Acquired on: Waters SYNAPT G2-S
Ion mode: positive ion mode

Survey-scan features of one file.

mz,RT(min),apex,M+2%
233.078,13.00,8.0e2,-
162.102,13.00,7.4e2,-
185.115,13.00,6.3e2,-
301.141,13.00,5.8e2,-
135.003,13.00,5.5e2,-
441.296,13.00,5.1e2,-
229.104,13.00,5.0e2,-
165.102,13.00,4.5e2,-
229.068,13.00,4.2e2,-
168.114,13.00,4.0e2,-
393.297,13.00,3.6e2,-
337.233,13.00,3.6e2,-
193.130,13.00,3.4e2,-
140.082,13.00,3.0e2,-
343.174,13.00,2.8e2,-
189.051,13.00,2.8e2,-
175.123,13.00,2.5e2,-
178.159,13.00,2.2e2,-
274.171,13.06,6.0e2,-
255.121,13.06,5.8e2,-
187.093,13.06,4.6e2,-
385.291,13.06,4.6e2,-
167.118,13.06,4.2e2,-
285.202,13.06,3.6e2,-
373.218,13.06,3.4e2,-
259.153,13.06,3.4e2,-
372.066,13.06,3.3e2,-
221.075,13.06,3.2e2,-
329.228,13.06,3.1e2,-
325.271,13.06,2.9e2,-
166.134,13.06,2.8e2,-
221.163,13.06,2.7e2,-
244.155,13.06,1.9e2,-
102.128,13.14,2.1e3,-
148.087,13.14,1.3e3,-
107.061,13.14,5.8e2,-
289.154,13.14,4.7e2,-
327.902,13.14,3.0e2,-
239.149,13.14,2.1e2,-
536.163,13.19,2.8e3,-
